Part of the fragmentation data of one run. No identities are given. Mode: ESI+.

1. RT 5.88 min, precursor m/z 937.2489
{"x": [86.0981,102.0542,110.0716,120.0805,126.0553,129.1015,136.0738,159.0870,173.1276,185.1246,186.0872,187.0695,187.1059,188.1071,197.1279,201.1228,204.0861,209.0914,213.0879,214.1527,215.1354,217.1380,226.1209,244.0913,249.1278,268.1606,298.1426,300.1553,316.1367,329.1468,341.1531,357.1771,372.1421,485.2396,486.2386,692.3540],
 "I": [0.167,0.085,0.084,0.370,0.075,0.400,0.243,0.119,0.076,0.075,0.102,0.077,1.000,0.098,0.115,0.132,0.088,0.123,0.092,0.091,0.073,0.082,0.073,0.093,0.076,0.081,0.071,0.092,0.115,0.074,0.073,0.081,0.075,0.115,0.070,0.079]}

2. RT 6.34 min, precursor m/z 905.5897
{"x": [104.0566,111.0797,120.0805,123.0796,129.1018,136.0779,155.0802,159.0890,185.1270,187.0714,201.1226,203.1038,204.0920,211.1394,212.0995,217.0990,230.1157,243.1272,325.1828,332.1908,335.1614,359.1879,383.2612,407.2953,408.2916,434.2991,437.2966,447.2081,453.2955,454.3022,455.3211,475.2754,478.2729,566.2502,566.3015,739.2878],
 "I": [0.095,0.145,0.229,0.139,0.099,0.094,0.066,0.159,0.062,0.064,0.071,0.079,0.065,0.093,0.077,0.092,0.062,0.065,0.062,0.066,0.065,0.150,0.063,0.065,0.087,0.069,0.066,0.071,1.000,0.432,0.076,0.071,0.062,0.069,0.066,0.062]}

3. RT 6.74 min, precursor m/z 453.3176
{"x": [93.0695,102.0530,105.0705,107.0842,111.0825,115.0354,119.0855,121.1002,123.0794,133.0969,135.1159,145.0982,147.1140,149.0264,149.1317,159.1160,161.1304,163.1501,166.0522,173.1317,187.1446,189.1622,199.1491,201.1606,203.1794,205.1569,207.1359,213.1616,219.1329,235.1685,247.1676,259.1638,361.2664,388.2816,389.2866,453.3153],
 "I": [0.022,0.019,0.034,0.020,0.023,0.081,0.027,0.021,0.021,0.020,0.026,0.056,0.026,0.029,0.019,0.026,0.042,0.021,0.065,0.026,0.061,0.036,0.025,0.075,0.034,0.025,0.019,0.024,0.034,0.019,0.024,0.023,0.048,0.126,0.033,1.000]}

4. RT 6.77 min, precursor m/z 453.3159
{"x": [95.0831,107.0863,109.1012,115.0362,124.0455,131.0844,133.1040,143.0829,148.1223,149.1313,157.0952,159.1152,160.1184,161.1290,166.0501,173.1293,174.1279,175.1433,186.0892,187.1449,189.1625,199.1544,201.1593,221.1537,227.1736,229.1567,231.1762,231.2087,247.1706,269.2227,275.0463,361.2687,388.2779,427.3464,451.3447,453.3148],
 "I": [0.017,0.017,0.028,0.156,0.016,0.023,0.030,0.021,0.018,0.021,0.018,0.025,0.020,0.031,0.032,0.035,0.021,0.032,0.016,0.054,0.034,0.017,0.043,0.021,0.017,0.019,0.017,0.019,0.017,0.017,0.016,0.038,0.058,0.022,0.022,1.000]}

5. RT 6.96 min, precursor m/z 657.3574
{"x": [95.0865,97.0280,98.9852,99.0460,109.0280,109.1000,110.0315,123.1182,127.0382,136.9997,140.9959,145.0474,155.0098,155.0683,171.0039,171.0347,173.0206,183.0024,183.0666,184.0056,207.0034,208.0063,225.0132,243.0240,244.0297,245.0398,263.0322,281.0392,282.0472,299.0500,305.2844,317.0610,318.0640,319.0690,347.0857,655.3830],
 "I": [0.026,0.038,0.354,0.019,0.244,0.020,0.019,0.018,0.125,0.020,0.029,0.034,0.226,0.022,0.155,0.025,0.380,0.080,0.018,0.026,1.000,0.067,0.155,0.391,0.063,0.053,0.045,0.348,0.030,0.055,0.019,0.355,0.078,0.017,0.017,0.018]}

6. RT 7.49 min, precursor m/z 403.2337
{"x": [148.0737,151.0748,162.0892,173.0811,174.0609,174.0898,174.1316,176.1057,186.0911,187.0977,188.1048,198.0904,202.1202,203.1235,212.1105,213.1113,214.1210,215.1262,216.1349,228.1387,251.1244,332.1468,333.1541,334.1647,344.1877,345.1550,347.1734,359.1694,371.1863,372.1813,373.1902,374.1904,387.2008,388.2062,389.2106,403.2358],
 "I": [0.095,0.067,0.072,0.173,0.079,0.362,0.087,0.104,0.099,0.140,0.750,0.099,0.386,0.080,0.065,0.285,0.091,0.072,0.167,0.480,0.095,0.111,0.157,0.074,0.065,0.162,0.259,0.196,0.084,0.135,1.000,0.124,0.282,0.200,0.093,0.405]}

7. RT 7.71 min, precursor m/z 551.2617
{"x": [96.0882,135.0648,149.0218,157.1051,169.8709,175.0709,191.1090,192.0753,251.1596,309.2912,310.9918,420.2416,421.2374,435.2124,446.2045,449.2270,450.2350,451.2425,460.2171,461.2308,462.2407,463.2118,476.2492,478.2374,495.2688,522.2416,523.2581,524.2676,525.2804,533.2529,534.2477,535.2696,536.2745,549.2588,549.4050,551.2608],
 "I": [0.013,0.013,0.013,0.013,0.014,0.022,0.014,0.013,0.016,0.013,0.016,0.013,0.014,0.023,0.016,0.034,0.030,0.020,0.027,0.051,0.042,0.036,0.021,0.023,0.026,0.016,0.059,0.015,0.017,0.263,0.086,0.053,0.024,0.016,0.022,1.000]}

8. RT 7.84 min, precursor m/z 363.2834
{"x": [130.9980,140.9852,142.9831,149.0094,151.0047,153.9913,156.9601,157.0124,159.0033,161.0117,163.0026,166.9998,168.9935,169.0125,170.9717,170.9928,171.0098,173.0073,174.9896,177.0153,181.0131,183.0308,185.0088,186.9853,187.0063,189.0048,190.9958,195.0305,199.0278,201.0063,203.0343,213.0135,223.0217,229.0328,343.1888,363.2844],
 "I": [0.559,0.294,0.199,0.244,0.288,0.198,0.209,0.450,0.261,0.337,0.365,0.648,0.250,0.428,0.200,0.273,0.235,0.328,0.345,0.273,0.191,0.371,0.568,0.251,0.187,0.799,0.444,0.194,0.240,0.279,0.241,0.225,0.238,0.269,0.268,1.000]}

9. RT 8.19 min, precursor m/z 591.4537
{"x": [137.0613,293.2039,294.2087,321.2356,322.2411,323.2440,460.2199,461.2337,492.2389,533.2478,534.2503,591.4544],
 "I": [0.010,0.146,0.016,0.142,0.018,0.007,0.008,0.007,0.005,0.055,0.011,1.000]}

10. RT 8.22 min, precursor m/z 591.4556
{"x": [101.0011,109.0654,115.0355,131.0675,137.0586,151.1514,154.1206,165.1255,166.0642,168.0097,170.1174,170.9909,187.1482,188.0725,209.0799,237.1071,241.1290,261.2138,277.9790,279.2288,289.8318,293.2080,294.2179,308.8619,310.8542,321.2387,322.2421,336.2550,342.3116,395.1105,476.9944,571.5339,574.4243,589.4360,589.5040,591.4547],
 "I": [0.022,0.015,0.017,0.014,0.030,0.017,0.016,0.014,0.015,0.015,0.015,0.016,0.018,0.039,0.023,0.015,0.014,0.019,0.016,0.015,0.023,0.152,0.033,0.030,0.018,0.159,0.024,0.014,0.014,0.017,0.018,0.015,0.014,0.065,0.015,1.000]}

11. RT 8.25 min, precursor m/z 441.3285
{"x": [94.0638,95.0473,95.0872,105.0743,149.1323,151.0706,154.0473,158.0294,160.0482,160.9914,165.0968,172.0781,176.0472,176.9818,178.9815,179.0709,183.0524,189.1615,191.1827,210.1338,215.1429,220.1696,223.1414,226.2526,284.2387,298.2513,305.2803,306.2797,346.3178,358.7502,370.1957,389.9000,392.3043,422.3053,425.2964,441.3279],
 "I": [0.107,0.105,0.265,0.096,0.148,0.200,0.105,0.334,0.121,0.100,0.205,0.153,0.176,0.173,0.096,0.239,0.125,0.145,0.205,0.105,0.105,0.129,0.125,0.187,0.666,0.138,0.269,0.111,0.168,0.096,0.233,0.101,0.158,0.173,0.097,1.000]}

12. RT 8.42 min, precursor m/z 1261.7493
{"x": [127.0609,138.0529,138.1123,159.1120,168.0653,186.0749,188.0782,200.9652,204.0849,205.0871,215.1393,314.1711,343.2039,358.1709,366.1362,367.1398,368.1511,407.0932,427.2478,433.2667,517.2596,572.5202,573.5341,578.4036,671.5575,692.2379,733.5618,775.3157,934.4197,956.0224,1054.4858,1057.0811,1089.5537,1193.7053,1234.6179,1258.9442],
 "I": [0.022,0.072,0.026,0.021,0.025,0.459,0.029,0.024,0.532,0.055,0.019,0.022,0.025,0.021,1.000,0.261,0.046,0.019,0.022,0.020,0.022,0.100,0.029,0.020,0.022,0.026,0.019,0.021,0.025,0.023,0.021,0.022,0.026,0.023,0.019,0.019]}

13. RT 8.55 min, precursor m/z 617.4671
{"x": [113.0933,121.1004,135.1223,141.1258,147.1147,163.0078,165.1285,196.0336,199.0443,207.1736,263.1801,275.8003,289.9570,290.9157,319.2185,321.2305,335.3428,348.2782,363.2510,373.9484,388.1539,395.9609,415.9733,417.0592,455.9859,458.2483,475.9889,477.9958,529.3352,531.3334,540.0010,558.0114,599.4891,602.4669,615.4536,617.4644],
 "I": [0.164,0.160,0.166,0.175,0.157,0.120,0.139,0.131,0.134,0.152,0.131,0.123,0.137,0.150,0.837,0.207,0.155,0.160,0.121,0.240,0.121,0.131,0.251,0.121,0.189,0.139,0.337,0.310,0.166,0.142,0.695,0.333,0.121,0.196,1.000,0.633]}

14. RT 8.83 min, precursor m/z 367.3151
{"x": [130.0624,133.0932,136.0836,159.0621,163.1516,175.1529,176.9663,191.0451,199.1112,231.1397,236.1226,259.0452,259.2423,269.0900,330.1288,340.2025,354.1672,365.1398,365.2809,367.3164],
 "I": [0.040,0.036,0.037,0.042,0.033,0.066,0.039,0.042,0.035,0.035,0.036,0.037,0.030,0.031,0.041,0.037,0.031,0.047,0.034,1.000]}

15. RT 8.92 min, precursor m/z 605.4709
{"x": [121.0616,145.0552,146.0751,159.1161,168.1057,179.0857,186.0784,190.0827,197.0945,213.1124,226.0682,227.0540,229.0722,243.1137,253.2195,279.3229,305.2026,307.2229,308.1274,308.2225,321.2404,322.2415,332.3234,341.1718,348.0335,365.1893,420.3377,437.8580,458.4232,473.2151,487.3082,547.2648,563.8625,603.3807,603.4307,605.4704],
 "I": [0.016,0.016,0.016,0.020,0.020,0.017,0.019,0.017,0.015,0.015,0.015,0.016,0.018,0.016,0.017,0.015,0.017,0.134,0.016,0.033,0.165,0.039,0.024,0.018,0.019,0.015,0.017,0.020,0.017,0.019,0.016,0.049,0.017,0.015,0.017,1.000]}

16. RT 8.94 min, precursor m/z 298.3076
{"x": [79.0547,114.0537,150.9815,156.0481,164.0038,175.9938,183.0636,184.8882,184.9153,192.8696,202.8681,203.8781,204.0648,220.8818,222.0530,230.8581,231.8644,232.8398,243.1770,245.8947,247.0110,253.1194,283.0844,298.3075],
 "I": [0.102,0.073,0.080,0.062,0.070,0.069,0.060,0.060,0.069,0.061,0.067,0.062,0.056,0.065,0.074,0.063,0.061,0.056,0.060,0.057,0.081,0.062,0.060,1.000]}

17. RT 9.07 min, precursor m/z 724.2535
{"x": [101.0711,102.0733,135.1137,137.0579,185.0662,204.0841,211.1317,223.0574,241.1900,293.1371,333.0212,351.0610,364.2832,415.0955,427.3065,442.3087,453.1191,555.4154,600.1003,621.1594,627.1548,628.1746,643.2967,654.1469,655.1531,667.1895,668.1859,669.1847,677.2207,683.2256,684.2274,685.0944,685.2244,686.2269,687.2380,709.5771],
 "I": [0.258,0.035,0.012,0.014,0.016,0.017,0.012,0.025,0.015,0.013,0.012,0.012,0.012,0.015,0.012,0.016,0.017,0.012,0.013,0.019,0.032,0.018,0.019,0.014,0.014,0.069,0.015,0.020,0.029,1.000,0.344,0.014,0.362,0.123,0.012,0.014]}

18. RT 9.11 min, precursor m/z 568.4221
{"x": [105.0682,107.0857,119.0848,121.0997,131.0853,133.0995,143.0845,145.0996,147.1156,157.0995,158.1057,159.1159,169.0998,171.1150,173.1302,175.1470,183.1159,185.1315,186.1373,187.1456,195.1138,196.1215,197.1309,198.1379,199.1445,207.1150,209.1308,211.1462,212.1519,221.1290,223.1461,237.1602,249.1601,323.2322,338.2596,568.4214],
 "I": [0.210,0.221,0.382,0.221,0.205,0.483,0.279,1.000,0.416,0.731,0.208,0.504,0.315,0.542,0.546,0.348,0.389,0.516,0.246,0.330,0.232,0.238,0.581,0.242,0.322,0.211,0.838,0.472,0.208,0.281,0.280,0.338,0.234,0.215,0.344,0.313]}

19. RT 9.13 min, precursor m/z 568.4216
{"x": [105.0708,119.0841,131.0849,133.0983,135.1160,143.0830,145.0999,147.1157,157.0996,159.1150,169.0997,171.1172,173.1306,175.1464,183.1143,184.1198,185.1309,186.1352,187.1488,194.1106,195.1137,196.1218,197.1295,199.1443,201.1248,201.1623,207.1136,209.1305,210.1336,211.1474,223.1441,225.1632,237.1624,239.1776,310.3043,476.3665],
 "I": [0.262,0.602,0.376,0.613,0.376,0.388,0.954,0.341,1.000,0.466,0.472,0.670,0.529,0.710,0.480,0.244,0.374,0.242,0.506,0.269,0.492,0.325,0.887,0.411,0.373,0.245,0.438,0.723,0.264,0.411,0.294,0.353,0.321,0.240,0.319,0.634]}

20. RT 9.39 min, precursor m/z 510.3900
{"x": [110.0558,135.1165,168.9169,179.1412,181.1325,188.1046,202.0352,202.1225,217.1450,218.1523,222.9850,226.1227,228.1354,229.1446,230.1548,298.2129,300.2306,326.2389,330.2055,340.2271,342.2006,354.1993,354.2427,357.2259,358.2345,383.2869,386.2651,387.2689,425.2418,434.3456,466.3167,476.5246,477.5058,494.3560,508.4073,510.3842],
 "I": [0.032,0.033,0.038,0.039,0.033,0.054,0.035,0.100,0.048,0.096,0.034,0.031,0.086,0.038,0.045,0.039,0.054,0.061,0.041,0.046,0.145,0.034,0.064,0.044,0.068,0.036,1.000,0.236,0.037,0.034,0.051,0.043,0.044,0.105,0.059,0.062]}

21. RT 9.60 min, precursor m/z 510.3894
{"x": [95.0826,142.9368,149.0956,161.1319,202.1209,214.1220,215.1267,218.1512,230.1573,251.2016,268.2901,297.2085,300.2307,310.2123,324.2254,326.2415,339.2504,354.3158,382.2392,383.2519,396.2458,398.2609,410.2577,412.2796,450.3304,451.3336,464.3519,466.3286,467.3747,468.3567,481.3520,482.3514,492.3488,494.3578,507.4229,510.3923],
 "I": [0.085,0.640,0.094,0.084,0.235,0.106,0.077,0.095,0.083,0.077,0.092,0.139,0.245,0.129,0.145,0.198,0.149,0.081,0.089,0.098,0.140,0.102,0.086,0.195,0.106,0.098,0.136,0.247,0.098,0.078,0.104,0.085,0.081,0.222,0.080,1.000]}

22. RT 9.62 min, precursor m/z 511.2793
{"x": [121.1025,124.0857,133.1049,141.0156,142.9370,145.0628,149.0096,149.1301,160.9526,163.1424,175.9861,183.0253,185.0114,188.1062,188.9987,190.9254,203.0232,211.0594,217.0353,229.1423,240.2670,241.2778,263.2516,268.2983,296.3393,298.2535,305.8040,316.1378,352.3565,396.2378,443.3076,460.2420,462.2354,491.2991],
 "I": [0.065,0.049,0.073,0.050,1.000,0.048,0.068,0.060,0.058,0.055,0.049,0.053,0.139,0.059,0.048,0.062,0.077,0.054,0.068,0.049,0.057,0.053,0.051,0.122,0.050,0.050,0.053,0.050,0.049,0.049,0.155,0.047,0.053,0.049]}

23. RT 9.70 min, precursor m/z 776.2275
{"x": [149.0432,167.0533,223.0618,224.0612,225.0407,266.9971,281.0489,285.0060,286.0073,297.0830,298.0868,299.0590,300.0579,301.0586,303.0189,341.0181,344.9697,355.0676,356.0662,357.0687,358.0643,359.0250,360.0269,361.0237,371.0976,372.0996,373.0788,374.0770,375.0767,415.0372,429.0866,430.0882,431.0883,445.1196,446.1122,447.1084],
 "I": [0.054,0.130,0.367,0.078,0.171,0.053,0.116,0.231,0.062,0.077,0.031,0.505,0.164,0.090,0.103,0.145,0.042,1.000,0.410,0.189,0.049,0.476,0.119,0.119,0.281,0.091,0.180,0.045,0.044,0.036,0.226,0.071,0.041,0.060,0.049,0.031]}

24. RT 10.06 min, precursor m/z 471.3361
{"x": [87.0657,104.9562,104.9911,119.0098,134.0976,251.0503,387.1105,411.3167,412.3198,453.2347,455.4121,469.2663,469.3860,471.3369],
 "I": [0.034,0.045,0.263,0.038,0.042,0.036,0.035,0.286,0.035,0.045,0.035,0.041,0.055,1.000]}

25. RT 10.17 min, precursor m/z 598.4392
{"x": [109.0793,131.0835,137.0559,153.0528,159.1156,174.9880,203.0179,211.0048,214.0450,249.1456,253.2380,266.2779,267.2213,278.1353,295.2487,306.3833,325.1698,339.2912,356.2157,357.2142,427.3935,485.3648,497.3885,511.3617,565.5059,577.4584,595.4781,596.4672,598.4341],
 "I": [0.138,0.140,0.180,0.135,0.129,0.134,0.129,0.123,0.154,0.528,0.153,0.185,0.134,0.143,0.146,0.146,0.127,0.280,0.683,0.167,0.129,0.138,0.761,0.205,0.135,0.124,0.259,0.158,1.000]}

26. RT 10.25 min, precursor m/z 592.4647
{"x": [91.0564,109.0993,117.0666,118.0799,154.1574,165.0856,173.1306,202.1198,203.1231,217.1479,248.1101,253.1010,263.2416,299.2479,308.1240,308.2859,334.2402,348.2540,378.3801,434.2557,490.4199,492.3215,529.4079,542.4897,548.4105,549.3999,563.4135,564.4423,572.4875,576.4388,577.4431,578.4460,589.4587,589.5136,590.4646,592.4681],
 "I": [0.029,0.050,0.030,0.029,0.028,0.031,0.042,0.141,0.043,0.074,0.027,0.024,0.040,0.028,0.026,0.032,0.038,0.026,0.098,0.029,0.026,0.025,0.028,0.025,0.047,0.064,0.085,0.041,0.048,0.314,0.098,0.056,0.043,0.033,0.069,1.000]}

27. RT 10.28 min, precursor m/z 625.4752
{"x": [175.1050,201.1142,202.1201,204.9746,216.1363,217.1440,225.9256,245.9331,247.9297,269.9320,331.9552,349.9595,351.9499,352.9375,353.9529,354.9365,393.9682,395.9693,413.9808,415.9652,416.9566,455.9789,457.9952,475.9937,477.9937,478.9916,540.0019,541.0044,558.0128,560.0172,622.0233,623.0274,623.1168,623.4871,623.5345,625.4738],
 "I": [0.010,0.055,0.021,0.008,0.062,0.012,0.007,0.008,0.007,0.007,0.008,0.007,0.007,0.007,0.008,0.007,0.030,0.015,0.013,0.011,0.008,0.011,0.007,0.015,0.013,0.007,0.087,0.030,0.017,0.007,0.561,0.301,0.006,0.008,0.007,1.000]}

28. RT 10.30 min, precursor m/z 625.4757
{"x": [106.9900,151.0716,151.1114,201.1119,202.1210,203.1297,216.1368,217.1387,261.1439,267.9492,269.9372,287.9468,288.9252,289.9391,291.9427,310.1396,331.9500,351.9574,369.9586,393.9706,394.9630,396.9596,411.9691,413.9669,415.9710,455.9881,457.9848,475.9933,476.9934,477.9811,539.9991,541.0117,558.0146,622.0242,623.0266,625.4744],
 "I": [0.011,0.012,0.010,0.042,0.024,0.010,0.094,0.029,0.021,0.011,0.012,0.014,0.011,0.020,0.013,0.021,0.031,0.010,0.010,0.040,0.020,0.010,0.021,0.024,0.014,0.040,0.021,0.023,0.010,0.059,0.134,0.021,0.042,0.749,0.364,1.000]}

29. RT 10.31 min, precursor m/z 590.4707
{"x": [103.0527,125.1337,135.1206,148.1222,165.1567,179.1077,209.1051,217.1484,220.1788,232.1360,233.2259,235.2433,243.2030,247.2039,256.0404,277.2141,308.2501,326.2648,331.2152,333.2513,348.2485,349.2569,360.3365,403.3819,503.2095,509.2768,533.4562,544.4796,569.4769,570.4820,571.4905,576.4332,577.4323,587.4644,588.4958,590.4727],
 "I": [0.013,0.017,0.015,0.017,0.015,0.016,0.014,0.016,0.012,0.013,0.012,0.016,0.014,0.019,0.014,0.013,0.014,0.014,0.013,0.016,0.075,0.018,0.013,0.015,0.016,0.013,0.018,0.013,0.013,0.063,0.041,0.105,0.017,0.017,0.084,1.000]}

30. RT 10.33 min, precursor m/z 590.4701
{"x": [94.0684,105.0672,119.0097,153.0223,174.0841,217.1431,223.9975,243.2105,277.2133,321.2419,334.9660,348.2529,378.3649,379.9405,409.2627,418.9785,538.4540,570.4947,571.4679,572.5112,574.4138,575.5098,576.4382,577.4297,587.5475,588.4516,588.4952,590.4689],
 "I": [0.056,0.050,0.050,0.049,0.042,0.043,0.041,0.047,0.072,0.043,0.047,0.194,0.051,0.047,0.054,0.046,0.042,0.101,0.040,0.082,0.048,0.039,0.312,0.062,0.053,0.048,0.099,1.000]}

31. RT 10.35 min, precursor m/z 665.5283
{"x": [123.0420,144.0975,147.0370,184.9779,186.0395,190.9936,198.0418,211.1322,218.0771,262.2665,285.2460,298.2741,301.1501,311.2891,313.1888,326.2272,342.2122,347.2512,353.2572,380.2421,381.2300,389.1813,389.2440,437.3188,442.2929,447.2883,448.3093,545.3568,548.4960,586.4607,621.4075,630.4282,648.4996,648.6048,663.4890,665.5295],
 "I": [0.022,0.016,0.014,0.014,0.014,0.015,0.021,0.019,0.015,0.018,0.015,0.017,0.015,0.017,0.014,0.020,0.017,0.014,0.023,0.016,0.017,0.014,0.030,0.016,0.020,0.014,0.028,0.020,0.015,0.016,0.017,0.019,0.015,0.016,0.033,1.000]}

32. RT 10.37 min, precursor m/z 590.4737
{"x": [151.0408,163.0915,166.0486,174.1236,179.1425,199.1125,202.1203,203.0675,217.1497,225.0413,241.1932,251.1794,257.9744,262.0038,268.8095,274.2062,295.2122,305.0998,308.2929,324.0110,324.2515,333.2339,334.2243,336.3179,342.7665,348.2560,365.1593,419.9972,469.9654,541.3286,574.4604,574.5185,576.4463,577.4433,588.5377,590.4661],
 "I": [0.037,0.037,0.030,0.035,0.039,0.035,0.040,0.032,0.055,0.042,0.045,0.032,0.042,0.031,0.037,0.031,0.050,0.030,0.040,0.030,0.052,0.045,0.043,0.036,0.037,0.154,0.033,0.032,0.036,0.038,0.036,0.081,0.136,0.115,0.036,1.000]}

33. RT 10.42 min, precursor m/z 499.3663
{"x": [133.0226,147.0367,162.0539,167.0669,226.0216,242.1143,261.1092,314.7620,317.8109,349.1771,411.3225,412.3162,499.3680],
 "I": [0.677,0.073,0.111,0.046,0.046,0.045,0.048,0.049,0.042,0.043,0.283,0.055,1.000]}

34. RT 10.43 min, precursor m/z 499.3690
{"x": [123.1167,133.0225,133.0759,134.0268,135.0252,223.0921,293.0312,357.2142,400.1349,411.3162,413.3267,453.2957,499.3703],
 "I": [0.022,0.762,0.029,0.036,0.022,0.019,0.020,0.022,0.019,0.139,0.021,0.018,1.000]}

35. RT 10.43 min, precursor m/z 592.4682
{"x": [109.1015,118.9713,147.0137,187.1075,188.0977,197.0451,201.1089,202.1221,204.0156,215.0834,216.1351,217.1504,218.1489,229.0327,233.0515,239.0532,252.1281,264.2715,295.2211,332.1826,333.1828,501.3850,534.4600,548.4070,549.4033,562.4207,563.4260,564.4332,574.5144,576.4359,577.4403,577.5866,578.4443,590.2522,590.4728,592.4656],
 "I": [0.019,0.018,0.020,0.021,0.028,0.018,0.020,0.083,0.103,0.022,0.022,0.072,0.036,0.018,0.023,0.018,0.019,0.025,0.025,0.139,0.029,0.024,0.021,0.064,0.034,0.023,0.026,0.020,0.037,0.385,0.170,0.019,0.028,0.020,0.192,1.000]}

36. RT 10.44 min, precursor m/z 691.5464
{"x": [178.0347,255.0564,292.2942,326.2098,349.0389,353.2672,389.2887,435.3039,499.3670,515.3906,599.4868,688.1472,691.5429],
 "I": [0.030,0.036,0.029,0.035,0.036,0.057,0.034,0.040,0.122,0.036,0.032,0.060,1.000]}

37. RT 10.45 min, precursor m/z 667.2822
{"x": [133.0216,152.0403,153.0990,268.8154,295.2155,298.0507,321.9057,384.0646,384.1402,411.3204,438.2493,476.0879,499.3679,500.3723,501.3800,505.3199,507.2759,509.4678,514.3476,599.3032,600.2969,664.4874,665.4142,665.4796],
 "I": [0.224,0.021,0.021,0.025,0.020,0.051,0.021,0.025,0.020,0.075,0.031,0.033,1.000,0.209,0.044,0.026,0.025,0.024,0.020,0.026,0.034,0.020,0.020,0.034]}

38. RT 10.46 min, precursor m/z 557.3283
{"x": [119.0065,133.0232,172.1152,179.1078,183.0604,215.0812,222.1384,223.0580,223.0863,271.1106,294.2434,395.9820,411.3136,412.3251,499.3672,500.3734,520.4901,554.5427,555.4030],
 "I": [0.054,0.506,0.060,0.065,0.058,0.083,0.055,0.052,0.056,0.066,0.052,0.069,0.193,0.070,1.000,0.234,0.054,0.058,0.056]}

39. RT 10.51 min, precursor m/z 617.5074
{"x": [125.9923,149.1309,202.0423,207.0779,217.1960,240.2387,245.0640,264.2672,265.0540,266.2656,266.3003,270.9829,319.2211,321.2368,321.8278,322.2497,335.2480,337.1654,393.9930,400.3869,413.9684,457.9908,475.9953,477.9782,499.3684,539.9891,558.0370,560.5045,561.4993,570.2043,571.1911,604.4592,605.4728,615.4921,615.7355,617.5048],
 "I": [0.026,0.025,0.030,0.022,0.024,0.025,0.022,0.025,0.026,0.023,0.024,0.024,0.067,0.390,0.023,0.023,0.076,0.022,0.035,0.026,0.025,0.032,0.027,0.046,0.029,0.047,0.023,0.073,0.035,0.023,0.024,0.037,0.025,0.031,0.026,1.000]}

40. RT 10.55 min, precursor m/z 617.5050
{"x": [123.1210,207.1712,216.9223,228.9804,308.1260,321.2352,335.2350,393.9735,395.2129,426.9902,458.0607,539.9960,540.1845,558.0247,559.0482,561.3860,590.8834,604.4724,605.5000,615.4067,615.5135,615.5715,617.5046],
 "I": [0.050,0.048,0.048,0.066,0.064,0.272,0.071,0.045,0.046,0.056,0.053,0.189,0.059,0.063,0.049,0.048,0.046,0.089,0.053,0.046,0.053,0.058,1.000]}

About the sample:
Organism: Mus musculus
Mass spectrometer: impact
This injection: extract: methanol-water (1:1); health: healthy; method: C18 RP-UHPLC, Bruker Maxis Impact, positive ESI; material: caecum tissue
Title: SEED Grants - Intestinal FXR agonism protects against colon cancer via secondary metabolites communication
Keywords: SEED Grants, Mouse, GNPS, Metabolomics
Accession: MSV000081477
